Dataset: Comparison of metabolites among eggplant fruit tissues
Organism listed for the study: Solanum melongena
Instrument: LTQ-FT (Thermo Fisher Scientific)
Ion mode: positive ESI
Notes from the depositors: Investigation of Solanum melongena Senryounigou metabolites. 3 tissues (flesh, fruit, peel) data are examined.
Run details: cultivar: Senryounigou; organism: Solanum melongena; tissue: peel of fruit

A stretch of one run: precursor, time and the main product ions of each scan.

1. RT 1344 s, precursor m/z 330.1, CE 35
(312.1, 100)
(313.2, 3)

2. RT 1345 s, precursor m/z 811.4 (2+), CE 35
(736.7, 100)
(680.1, 50)
(737.6, 21)
(1164.6, 19)
(788.2, 18)
(666.1, 17)
(1165.6, 11)
(681.2, 10)
(722.7, 10)
(1065.5, 9)

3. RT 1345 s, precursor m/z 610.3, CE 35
(448.3, 100)
(397.3, 97)
(449.3, 25)
(398.2, 24)
(577.4, 23)
(195.2, 16)
(436.2, 14)
(365.3, 12)
(396.5, 9)
(368.3, 8)

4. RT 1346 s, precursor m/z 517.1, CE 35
(499.1, 100)

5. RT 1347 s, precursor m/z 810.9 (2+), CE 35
(736.4, 100)
(737.2, 97)
(679.8, 69)
(680.5, 52)
(666.1, 34)
(1164.6, 33)
(787.9, 27)
(722.6, 26)
(1165.6, 20)
(1221.6, 16)

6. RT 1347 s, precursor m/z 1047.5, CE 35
(415.3, 100)
(397.4, 22)
(577.2, 18)
(416.3, 5)
(379.4, 5)
(723.1, 5)
(541.6, 4)
(884.2, 4)
(413.4, 3)
(885.2, 3)

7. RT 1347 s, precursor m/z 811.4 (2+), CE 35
(737.1, 100)
(680.2, 92)
(736.4, 75)
(1164.6, 27)
(666.2, 27)
(788.1, 23)
(1165.6, 17)
(723.0, 15)
(1065.5, 13)
(681.2, 13)

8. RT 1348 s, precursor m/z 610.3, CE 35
(397.2, 100)
(448.2, 96)
(449.2, 25)
(398.3, 25)
(577.3, 21)
(195.1, 15)
(365.3, 13)
(436.1, 11)
(236.2, 10)
(368.2, 9)

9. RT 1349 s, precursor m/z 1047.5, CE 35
(415.3, 100)
(577.3, 27)
(397.2, 22)
(559.4, 6)
(723.4, 5)
(738.8, 3)
(379.4, 3)

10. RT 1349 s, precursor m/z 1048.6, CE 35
(415.3, 100)
(416.4, 23)
(397.3, 21)
(577.3, 19)
(559.4, 6)
(885.1, 5)
(723.5, 5)
(398.3, 5)
(739.1, 4)
(578.4, 4)

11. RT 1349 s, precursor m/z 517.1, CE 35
(499.1, 100)
(163.1, 3)
(337.1, 3)

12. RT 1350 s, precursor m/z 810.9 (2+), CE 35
(736.6, 100)
(680.0, 69)
(1164.5, 20)
(737.5, 19)
(666.1, 19)
(788.1, 18)
(722.6, 18)
(681.0, 13)
(1165.5, 11)
(1065.5, 10)

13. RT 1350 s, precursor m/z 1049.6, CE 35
(415.3, 100)
(416.3, 31)
(577.3, 27)
(397.3, 27)
(578.5, 9)
(723.1, 8)
(398.4, 7)
(885.3, 6)
(379.2, 6)
(559.3, 5)

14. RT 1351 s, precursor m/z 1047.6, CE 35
(415.4, 100)
(577.2, 26)
(397.3, 19)
(723.4, 6)
(416.4, 4)
(885.0, 3)

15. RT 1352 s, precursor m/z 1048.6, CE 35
(415.3, 100)
(577.4, 20)
(397.3, 20)
(416.4, 18)
(885.3, 8)
(723.2, 7)
(398.4, 5)
(559.4, 5)
(578.3, 4)
(379.4, 4)

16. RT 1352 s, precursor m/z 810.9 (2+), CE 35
(737.1, 100)
(680.1, 91)
(736.3, 90)
(1164.6, 36)
(681.0, 26)
(788.1, 26)
(722.6, 23)
(1165.6, 20)
(665.9, 17)
(1221.6, 16)

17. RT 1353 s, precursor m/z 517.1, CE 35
(499.1, 100)

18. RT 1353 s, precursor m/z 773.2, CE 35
(319.1, 100)
(293.2, 39)
(481.0, 12)
(320.2, 6)
(275.1, 4)
(257.0, 4)

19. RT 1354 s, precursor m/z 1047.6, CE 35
(415.4, 100)
(397.3, 27)
(577.4, 25)
(416.4, 10)
(885.2, 8)
(723.1, 7)
(379.0, 6)
(431.2, 5)
(413.4, 5)
(559.5, 5)

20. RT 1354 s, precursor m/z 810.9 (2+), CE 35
(736.4, 100)
(680.1, 98)
(737.1, 97)
(1164.5, 29)
(788.2, 28)
(1165.6, 20)
(665.9, 15)
(1065.5, 15)
(666.6, 14)
(681.2, 14)

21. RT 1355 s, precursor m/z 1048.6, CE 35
(415.3, 100)
(397.4, 31)
(416.4, 25)
(577.2, 20)
(559.3, 9)
(723.1, 8)
(577.9, 6)
(309.1, 6)
(398.4, 5)
(431.4, 5)

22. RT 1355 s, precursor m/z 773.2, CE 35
(319.2, 100)
(293.2, 30)
(481.0, 11)
(320.1, 4)
(610.6, 4)
(741.3, 3)
(275.2, 3)

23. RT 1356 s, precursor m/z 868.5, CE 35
(850.6, 100)
(851.6, 38)
(852.5, 9)

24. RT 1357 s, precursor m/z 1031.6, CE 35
(869.3, 100)
(415.4, 36)
(577.3, 15)
(723.3, 11)
(397.3, 11)
(725.5, 5)
(578.5, 4)
(543.4, 4)
(990.5, 4)
(870.2, 3)

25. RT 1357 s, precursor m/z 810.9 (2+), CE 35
(736.6, 100)
(680.5, 36)
(679.9, 35)
(1164.6, 20)
(788.1, 19)
(737.6, 17)
(666.0, 14)
(1165.5, 13)
(722.4, 12)
(723.0, 11)

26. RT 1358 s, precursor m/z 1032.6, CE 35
(869.3, 100)
(415.3, 50)
(870.4, 34)
(577.3, 13)
(723.3, 12)
(397.2, 11)
(416.4, 7)
(725.3, 6)
(724.4, 5)
(578.2, 5)

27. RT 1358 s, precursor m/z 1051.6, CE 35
(579.3, 100)
(742.5, 99)
(905.0, 94)
(724.8, 90)
(759.1, 76)
(399.0, 74)
(616.4, 68)
(381.3, 60)
(578.4, 58)
(990.6, 50)

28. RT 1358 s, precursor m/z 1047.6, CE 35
(415.4, 100)
(577.4, 39)
(431.2, 22)
(416.6, 16)
(885.2, 14)
(397.2, 13)
(999.6, 13)
(1012.7, 12)
(575.5, 12)
(594.2, 11)

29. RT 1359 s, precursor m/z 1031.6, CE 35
(869.3, 100)
(415.4, 39)
(577.3, 16)
(723.2, 13)
(397.3, 7)
(725.3, 4)

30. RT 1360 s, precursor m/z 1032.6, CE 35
(869.3, 100)
(415.3, 54)
(870.3, 29)
(577.3, 18)
(723.3, 15)
(416.4, 10)
(397.4, 10)
(724.7, 5)
(995.3, 5)
(578.4, 4)

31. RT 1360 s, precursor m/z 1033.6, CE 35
(869.3, 100)
(415.4, 49)
(870.4, 48)
(577.3, 19)
(723.3, 15)
(416.3, 13)
(397.2, 11)
(871.5, 10)
(725.2, 9)
(578.3, 7)

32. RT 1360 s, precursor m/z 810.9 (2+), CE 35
(737.1, 100)
(736.4, 97)
(680.1, 91)
(1164.6, 32)
(666.2, 31)
(722.6, 28)
(681.1, 24)
(1165.6, 22)
(788.6, 20)
(793.7, 16)

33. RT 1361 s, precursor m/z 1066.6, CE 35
(1031.5, 100)
(1030.9, 17)
(810.7, 7)
(994.6, 7)
(949.8, 6)
(1048.3, 5)
(823.6, 4)
(623.7, 4)
(1037.6, 4)
(869.0, 4)

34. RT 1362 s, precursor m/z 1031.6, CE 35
(869.3, 100)
(415.3, 39)
(577.3, 16)
(723.3, 15)
(397.4, 9)
(725.0, 4)
(379.5, 3)

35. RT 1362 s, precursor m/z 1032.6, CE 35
(869.4, 100)
(415.3, 55)
(870.3, 36)
(577.3, 21)
(723.4, 12)
(397.3, 10)
(868.8, 9)
(416.5, 8)
(724.4, 7)
(725.3, 5)

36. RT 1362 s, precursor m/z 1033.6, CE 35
(869.3, 100)
(415.4, 53)
(870.4, 50)
(416.3, 21)
(577.4, 21)
(871.5, 13)
(397.3, 11)
(723.4, 10)
(724.5, 8)
(578.3, 8)

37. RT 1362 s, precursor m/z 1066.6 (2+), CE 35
(1031.4, 100)
(1030.7, 19)
(994.7, 10)
(962.8, 8)
(839.3, 7)
(948.5, 6)
(505.7, 5)
(911.7, 4)
(863.5, 4)
(609.1, 4)

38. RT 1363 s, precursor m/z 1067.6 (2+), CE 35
(1031.3, 100)
(1032.2, 21)
(869.4, 4)

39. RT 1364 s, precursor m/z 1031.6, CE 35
(869.4, 100)
(415.4, 46)
(577.3, 15)
(723.3, 10)
(397.2, 6)
(725.2, 4)
(995.4, 3)

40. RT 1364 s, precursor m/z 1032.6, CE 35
(869.3, 100)
(415.3, 51)
(870.4, 42)
(577.4, 14)
(723.1, 12)
(416.3, 11)
(397.3, 11)
(724.4, 7)
(995.6, 6)
(725.3, 6)

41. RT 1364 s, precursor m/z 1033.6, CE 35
(869.3, 100)
(415.3, 58)
(870.3, 56)
(577.3, 18)
(416.3, 18)
(723.4, 17)
(871.4, 11)
(578.4, 10)
(397.3, 9)
(725.1, 7)

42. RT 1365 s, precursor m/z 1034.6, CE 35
(870.3, 100)
(415.3, 37)
(416.3, 35)
(871.4, 31)
(869.5, 24)
(724.4, 16)
(578.4, 15)
(577.3, 9)
(872.4, 9)
(725.4, 6)

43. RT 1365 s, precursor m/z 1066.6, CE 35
(1031.4, 100)
(869.4, 7)
(518.1, 6)
(530.7, 5)
(609.8, 4)
(866.9, 4)
(610.6, 4)
(1034.6, 4)
(948.8, 4)
(708.6, 4)

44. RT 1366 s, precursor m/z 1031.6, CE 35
(869.3, 100)
(415.4, 45)
(577.4, 17)
(723.3, 11)
(397.3, 9)
(725.2, 7)
(543.4, 4)
(379.3, 4)
(995.3, 4)

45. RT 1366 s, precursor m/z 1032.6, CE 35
(869.3, 100)
(415.3, 49)
(870.5, 29)
(577.3, 17)
(416.2, 14)
(397.2, 12)
(723.3, 11)
(868.7, 6)
(543.4, 4)
(578.3, 4)

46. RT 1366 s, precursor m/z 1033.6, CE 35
(869.3, 100)
(870.4, 67)
(415.3, 63)
(577.3, 25)
(416.3, 15)
(723.2, 15)
(397.3, 13)
(871.5, 10)
(725.3, 9)
(724.5, 8)

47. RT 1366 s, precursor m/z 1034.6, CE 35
(870.4, 100)
(871.3, 34)
(416.3, 33)
(415.2, 32)
(869.5, 28)
(578.3, 14)
(577.3, 13)
(724.4, 12)
(725.3, 9)
(872.3, 9)

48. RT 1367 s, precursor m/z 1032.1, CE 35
(869.4, 100)
(415.3, 59)
(870.4, 31)
(577.4, 17)
(723.5, 12)
(868.7, 10)
(416.3, 8)
(397.5, 8)
(725.3, 5)
(578.4, 5)

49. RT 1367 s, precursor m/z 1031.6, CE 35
(869.3, 100)
(415.4, 49)
(577.3, 15)
(723.3, 9)
(397.2, 8)
(724.7, 3)
(995.4, 3)

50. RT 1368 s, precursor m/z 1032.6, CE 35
(869.3, 100)
(415.3, 51)
(870.4, 41)
(577.3, 25)
(397.2, 13)
(723.2, 10)
(578.4, 9)
(416.4, 7)
(725.4, 5)
(724.6, 5)

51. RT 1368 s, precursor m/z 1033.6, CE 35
(869.3, 100)
(415.3, 60)
(870.4, 54)
(577.3, 22)
(871.3, 19)
(723.2, 19)
(416.4, 15)
(578.4, 9)
(397.4, 9)
(725.2, 7)

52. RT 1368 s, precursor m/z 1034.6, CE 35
(870.4, 100)
(415.4, 37)
(416.4, 35)
(871.4, 29)
(869.5, 21)
(578.3, 13)
(577.5, 12)
(724.4, 11)
(398.3, 10)
(579.4, 6)

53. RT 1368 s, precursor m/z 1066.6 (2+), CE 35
(1031.4, 100)
(609.3, 11)
(869.2, 8)
(690.9, 8)
(863.5, 5)
(807.4, 5)
(966.3, 4)
(531.5, 4)

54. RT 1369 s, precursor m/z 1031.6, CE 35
(869.3, 100)
(415.4, 49)
(577.4, 19)
(397.3, 10)
(725.2, 9)
(723.4, 8)
(870.5, 6)
(995.2, 3)

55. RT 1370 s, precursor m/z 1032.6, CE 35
(869.3, 100)
(415.4, 48)
(870.4, 31)
(577.3, 14)
(397.3, 12)
(416.3, 10)
(723.3, 9)
(724.5, 7)
(559.5, 4)
(433.4, 3)

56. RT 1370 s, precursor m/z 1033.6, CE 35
(869.3, 100)
(415.3, 61)
(870.3, 60)
(577.3, 21)
(723.3, 17)
(871.3, 15)
(416.3, 12)
(397.4, 11)
(724.2, 8)
(725.2, 7)

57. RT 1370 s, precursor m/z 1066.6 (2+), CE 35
(1031.2, 100)
(994.6, 12)
(609.4, 11)
(948.8, 9)
(1037.6, 6)
(872.0, 5)
(869.6, 5)
(1043.6, 5)
(1027.9, 5)
(751.8, 5)

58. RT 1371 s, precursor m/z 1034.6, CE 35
(870.4, 100)
(871.4, 38)
(416.4, 36)
(415.4, 33)
(578.4, 19)
(869.3, 19)
(724.3, 15)
(577.4, 8)
(723.1, 8)
(417.4, 7)

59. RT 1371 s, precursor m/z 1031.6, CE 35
(869.4, 100)
(415.4, 51)
(577.3, 18)
(723.2, 13)
(397.2, 9)
(868.8, 9)
(725.0, 8)
(995.3, 4)
(870.5, 4)

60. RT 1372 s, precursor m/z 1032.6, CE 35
(869.4, 100)
(415.3, 50)
(870.4, 26)
(577.4, 14)
(416.4, 10)
(723.3, 8)
(397.3, 8)
(725.3, 6)
(996.4, 4)
(724.6, 3)

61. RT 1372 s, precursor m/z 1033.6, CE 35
(869.4, 100)
(415.3, 52)
(870.4, 48)
(577.3, 19)
(416.3, 17)
(723.3, 15)
(871.5, 11)
(397.4, 9)
(725.2, 8)
(724.3, 7)

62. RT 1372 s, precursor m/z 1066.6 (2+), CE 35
(1031.3, 100)
(679.1, 11)
(948.8, 10)
(711.3, 9)
(994.6, 7)
(823.4, 6)
(1043.2, 6)
(856.0, 5)
(807.2, 4)
(576.3, 4)

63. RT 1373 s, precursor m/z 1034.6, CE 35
(870.3, 100)
(871.4, 29)
(416.3, 29)
(415.3, 28)
(578.3, 14)
(724.4, 13)
(577.3, 8)
(397.4, 6)
(398.4, 6)
(872.4, 6)

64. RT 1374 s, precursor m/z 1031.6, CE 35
(869.3, 100)
(415.3, 40)
(577.2, 14)
(723.3, 11)
(397.4, 7)
(725.1, 5)
(379.4, 4)

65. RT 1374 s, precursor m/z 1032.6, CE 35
(869.4, 100)
(415.3, 55)
(870.4, 36)
(577.3, 17)
(723.3, 14)
(416.4, 11)
(397.3, 7)
(725.2, 7)
(578.3, 5)
(995.4, 4)

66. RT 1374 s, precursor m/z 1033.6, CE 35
(869.3, 100)
(870.3, 62)
(415.3, 54)
(723.3, 18)
(577.4, 16)
(416.4, 14)
(871.3, 11)
(397.2, 10)
(724.6, 8)
(578.5, 8)

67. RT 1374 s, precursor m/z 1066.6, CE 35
(1031.3, 100)
(1038.8, 11)
(1021.8, 6)
(1007.0, 6)
(415.4, 6)
(959.4, 5)
(856.4, 5)
(1033.6, 5)
(864.7, 5)
(612.2, 5)

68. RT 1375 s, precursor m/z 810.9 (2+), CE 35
(736.7, 100)
(680.1, 66)
(737.6, 21)
(1164.5, 19)
(722.6, 18)
(788.6, 13)
(666.1, 12)
(1165.5, 12)
(681.1, 12)
(793.3, 11)

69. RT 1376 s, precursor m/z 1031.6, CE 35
(869.3, 100)
(415.4, 48)
(577.3, 17)
(723.3, 12)
(397.2, 8)
(870.3, 6)
(559.3, 5)
(725.4, 4)
(379.5, 3)
(995.3, 3)

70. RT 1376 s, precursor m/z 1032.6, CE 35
(869.3, 100)
(415.3, 54)
(870.4, 38)
(723.3, 13)
(577.4, 13)
(416.3, 9)
(397.5, 8)
(725.3, 7)
(578.4, 4)
(379.5, 4)

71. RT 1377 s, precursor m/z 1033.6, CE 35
(869.4, 100)
(415.3, 57)
(870.4, 47)
(577.3, 21)
(416.3, 15)
(723.3, 12)
(724.5, 11)
(871.4, 10)
(397.2, 10)
(379.5, 5)

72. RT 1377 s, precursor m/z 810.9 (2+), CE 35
(736.4, 100)
(737.0, 85)
(679.8, 65)
(680.5, 63)
(1164.6, 34)
(737.6, 27)
(1165.7, 21)
(666.6, 21)
(665.9, 18)
(788.6, 18)

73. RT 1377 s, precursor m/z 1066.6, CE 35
(1031.3, 100)
(948.7, 17)
(932.6, 17)
(946.6, 16)
(863.6, 15)
(611.4, 12)
(1048.4, 10)
(987.6, 10)
(985.0, 10)
(746.2, 10)

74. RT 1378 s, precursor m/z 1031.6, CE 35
(869.3, 100)
(415.3, 34)
(577.3, 13)
(397.4, 9)
(723.4, 9)
(725.3, 6)
(379.4, 4)
(705.1, 4)
(870.4, 4)
(995.3, 4)

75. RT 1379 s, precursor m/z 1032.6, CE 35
(869.3, 100)
(415.3, 52)
(870.3, 37)
(577.3, 18)
(723.4, 14)
(416.4, 10)
(397.4, 9)
(578.4, 6)
(724.4, 5)
(725.3, 5)

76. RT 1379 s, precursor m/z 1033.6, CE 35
(869.3, 100)
(415.3, 58)
(870.4, 58)
(577.3, 20)
(416.3, 17)
(723.3, 16)
(871.4, 16)
(397.3, 12)
(578.3, 6)
(724.4, 6)

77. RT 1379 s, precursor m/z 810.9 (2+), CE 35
(736.6, 100)
(680.1, 52)
(722.7, 20)
(788.1, 18)
(737.6, 18)
(1164.6, 17)
(681.1, 12)
(1165.6, 11)
(1065.5, 9)
(665.9, 9)

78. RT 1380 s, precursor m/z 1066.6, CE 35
(1031.4, 100)
(928.2, 19)
(1037.9, 19)
(750.5, 16)
(415.5, 13)
(609.3, 12)
(722.6, 12)
(1013.6, 12)
(769.6, 11)
(997.6, 11)

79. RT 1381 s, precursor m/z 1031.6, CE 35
(869.2, 100)
(415.3, 40)
(577.4, 19)
(723.4, 14)
(397.4, 9)
(725.2, 7)
(541.3, 3)
(995.3, 3)

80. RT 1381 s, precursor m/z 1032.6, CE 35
(869.3, 100)
(415.3, 62)
(870.4, 38)
(577.3, 18)
(416.4, 12)
(723.4, 11)
(397.4, 10)
(724.6, 9)
(995.4, 4)
(578.3, 4)

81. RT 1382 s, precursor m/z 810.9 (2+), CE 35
(736.7, 100)
(679.9, 35)
(680.6, 32)
(737.6, 17)
(1164.6, 17)
(666.1, 15)
(788.1, 15)
(1165.6, 11)
(1221.6, 9)
(723.1, 8)

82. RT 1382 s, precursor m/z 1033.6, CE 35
(869.3, 100)
(415.3, 73)
(870.4, 59)
(577.3, 24)
(416.3, 16)
(723.3, 15)
(397.4, 15)
(871.5, 13)
(725.3, 10)
(868.7, 8)

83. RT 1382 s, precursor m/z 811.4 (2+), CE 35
(736.6, 100)
(680.1, 63)
(737.5, 29)
(722.6, 23)
(666.1, 19)
(788.2, 17)
(1164.6, 16)
(681.1, 14)
(1165.6, 13)
(1221.7, 9)

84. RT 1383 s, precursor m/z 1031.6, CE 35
(869.3, 100)
(415.4, 44)
(577.4, 21)
(723.2, 18)
(725.3, 8)
(397.3, 8)
(870.3, 6)
(379.5, 3)
(1010.9, 3)

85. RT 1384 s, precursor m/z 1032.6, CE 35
(869.4, 100)
(415.2, 57)
(870.4, 41)
(577.3, 16)
(723.3, 15)
(416.3, 10)
(397.3, 7)
(724.5, 7)
(578.5, 5)
(543.4, 4)

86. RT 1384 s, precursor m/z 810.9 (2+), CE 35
(736.6, 100)
(680.1, 50)
(1164.6, 19)
(788.2, 16)
(681.1, 16)
(722.7, 15)
(737.6, 15)
(666.2, 14)
(1165.5, 13)
(1221.6, 10)

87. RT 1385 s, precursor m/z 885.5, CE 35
(723.2, 100)
(577.3, 20)
(253.2, 19)
(271.2, 18)
(724.4, 15)
(415.3, 14)
(397.2, 12)
(789.8, 7)
(416.3, 7)
(849.6, 6)

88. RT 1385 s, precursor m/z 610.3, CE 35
(397.3, 100)
(448.2, 96)
(577.3, 28)
(449.3, 24)
(398.3, 23)
(436.2, 16)
(195.1, 13)
(368.3, 12)
(365.3, 11)
(578.5, 9)

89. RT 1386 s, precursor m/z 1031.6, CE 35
(869.3, 100)
(415.3, 40)
(577.3, 21)
(723.3, 15)
(870.3, 11)
(397.4, 9)
(507.2, 5)
(379.6, 4)
(543.4, 3)

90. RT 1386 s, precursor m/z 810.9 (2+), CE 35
(736.4, 100)
(680.1, 90)
(737.1, 86)
(1164.5, 31)
(722.7, 25)
(788.6, 19)
(681.0, 18)
(787.9, 15)
(1165.6, 15)
(793.7, 13)

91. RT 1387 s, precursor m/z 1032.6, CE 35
(869.3, 100)
(415.3, 35)
(870.4, 28)
(577.2, 16)
(397.3, 10)
(724.2, 8)
(723.2, 7)
(416.4, 7)
(725.2, 5)
(379.5, 5)

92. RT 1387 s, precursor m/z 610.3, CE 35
(448.3, 100)
(397.2, 97)
(398.2, 24)
(577.3, 24)
(449.3, 22)
(195.2, 15)
(436.3, 13)
(365.3, 11)
(578.3, 9)
(368.3, 9)

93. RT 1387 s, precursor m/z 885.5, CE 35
(723.2, 100)
(415.3, 31)
(724.3, 26)
(271.2, 25)
(577.2, 10)
(579.1, 10)
(787.4, 9)
(253.1, 9)
(255.1, 5)
(789.8, 5)

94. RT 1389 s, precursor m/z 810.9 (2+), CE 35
(736.6, 100)
(680.5, 40)
(679.9, 36)
(1164.5, 21)
(666.1, 17)
(737.5, 16)
(722.7, 14)
(1165.6, 12)
(727.6, 11)
(788.6, 10)

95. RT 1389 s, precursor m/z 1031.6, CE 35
(869.3, 100)
(415.3, 48)
(870.2, 14)
(577.3, 14)
(723.1, 14)
(725.0, 10)
(397.4, 6)
(876.1, 6)
(379.3, 6)
(647.2, 4)

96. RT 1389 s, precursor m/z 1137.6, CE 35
(1081.7, 100)
(1121.7, 39)
(810.8, 6)
(1010.6, 6)
(1053.6, 5)
(1117.3, 5)
(943.5, 5)
(1111.6, 4)
(914.7, 4)
(399.3, 4)

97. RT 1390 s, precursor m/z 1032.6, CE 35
(869.3, 100)
(415.4, 48)
(870.4, 32)
(577.3, 7)
(578.3, 7)
(724.3, 6)
(397.4, 6)
(723.0, 5)
(725.5, 4)
(753.4, 4)

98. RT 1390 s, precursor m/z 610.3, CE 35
(397.2, 100)
(448.3, 92)
(398.3, 26)
(577.4, 26)
(449.4, 23)
(365.2, 17)
(195.1, 14)
(436.2, 14)
(368.3, 11)
(578.3, 10)

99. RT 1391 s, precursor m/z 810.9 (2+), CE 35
(736.7, 100)
(680.0, 62)
(737.6, 22)
(1164.6, 21)
(788.1, 17)
(681.0, 12)
(723.2, 11)
(1165.6, 10)
(666.6, 10)
(793.6, 10)

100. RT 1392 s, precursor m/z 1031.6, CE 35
(869.3, 100)
(415.3, 40)
(723.4, 15)
(577.4, 10)
(725.4, 8)
(851.3, 8)
(870.3, 6)
(950.0, 6)
(995.4, 6)
(397.4, 5)

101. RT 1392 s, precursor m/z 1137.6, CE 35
(1081.7, 100)
(1121.7, 37)
(1010.6, 7)
(1118.7, 6)
(1117.6, 5)
(1053.8, 5)
(1100.5, 5)
(399.4, 3)
(829.1, 3)
(944.4, 3)

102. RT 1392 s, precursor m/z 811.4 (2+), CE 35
(737.1, 100)
(736.4, 99)
(679.8, 58)
(680.5, 47)
(1164.6, 35)
(788.2, 27)
(722.5, 21)
(681.1, 20)
(1165.6, 19)
(665.8, 18)

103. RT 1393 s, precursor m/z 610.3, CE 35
(448.3, 100)
(397.4, 91)
(449.3, 22)
(577.3, 22)
(398.4, 21)
(195.1, 16)
(365.3, 12)
(396.7, 11)
(436.3, 10)
(368.3, 9)

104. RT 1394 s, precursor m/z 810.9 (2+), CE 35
(736.4, 100)
(737.1, 97)
(679.9, 55)
(680.6, 53)
(1164.6, 33)
(788.1, 31)
(793.7, 20)
(1165.6, 17)
(722.4, 15)
(665.8, 15)

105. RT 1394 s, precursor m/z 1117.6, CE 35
(415.3, 100)
(577.4, 24)
(809.4, 18)
(397.2, 15)
(379.3, 13)
(807.4, 8)
(416.2, 7)
(953.3, 7)
(1047.5, 6)
(955.4, 6)

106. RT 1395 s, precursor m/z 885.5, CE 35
(723.3, 100)
(415.3, 19)
(724.4, 18)
(397.3, 13)
(577.4, 11)
(253.4, 11)
(271.3, 10)
(579.3, 8)
(578.7, 6)
(379.3, 3)

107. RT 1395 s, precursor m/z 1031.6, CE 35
(869.4, 100)
(415.4, 55)
(577.4, 38)
(723.2, 27)
(870.4, 13)
(397.1, 10)
(876.6, 10)
(821.3, 10)
(912.5, 9)
(967.4, 9)

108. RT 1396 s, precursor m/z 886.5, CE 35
(723.3, 100)
(724.3, 47)
(415.3, 25)
(271.3, 16)
(579.3, 14)
(577.3, 13)
(397.3, 8)
(253.3, 8)
(725.3, 7)
(416.4, 6)

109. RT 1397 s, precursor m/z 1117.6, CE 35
(415.3, 100)
(577.4, 29)
(397.4, 16)
(723.2, 12)
(379.1, 10)
(955.2, 10)
(809.2, 8)
(559.5, 5)
(647.3, 5)
(541.2, 4)

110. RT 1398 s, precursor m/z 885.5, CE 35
(723.3, 100)
(415.4, 21)
(724.4, 21)
(271.3, 13)
(577.3, 12)
(579.2, 12)
(253.3, 10)
(397.3, 7)
(578.4, 5)
(416.4, 4)

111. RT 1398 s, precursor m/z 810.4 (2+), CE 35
(736.7, 100)
(680.1, 71)
(666.1, 20)
(1164.6, 18)
(737.5, 16)
(723.2, 13)
(787.9, 12)
(793.3, 12)
(1165.5, 11)
(681.2, 9)

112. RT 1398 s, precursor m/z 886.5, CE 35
(723.3, 100)
(724.3, 41)
(415.3, 24)
(579.3, 21)
(271.3, 16)
(722.7, 13)
(577.4, 10)
(725.3, 9)
(397.4, 9)
(253.3, 8)

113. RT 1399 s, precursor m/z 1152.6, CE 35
(1117.3, 100)
(415.3, 6)
(577.3, 6)

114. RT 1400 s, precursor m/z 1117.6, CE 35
(415.3, 100)
(397.4, 33)
(577.2, 32)
(361.2, 15)
(955.0, 11)
(809.2, 11)
(379.1, 10)
(807.3, 10)
(629.3, 6)
(723.2, 5)

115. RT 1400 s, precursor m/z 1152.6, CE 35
(1117.2, 100)
(415.3, 9)
(577.4, 8)

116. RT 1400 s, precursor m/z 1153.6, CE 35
(1117.3, 100)
(1118.3, 19)
(415.4, 6)
(577.3, 6)

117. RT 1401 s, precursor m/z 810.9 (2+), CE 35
(736.6, 100)
(680.1, 62)
(1164.6, 20)
(788.2, 18)
(666.2, 17)
(1165.6, 15)
(722.6, 15)
(737.7, 14)
(1221.6, 10)
(681.2, 8)

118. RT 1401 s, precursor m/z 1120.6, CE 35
(415.3, 100)
(416.3, 94)
(578.3, 37)
(577.2, 36)
(397.3, 24)
(398.3, 22)
(417.4, 20)
(724.3, 15)
(379.0, 14)
(810.0, 13)
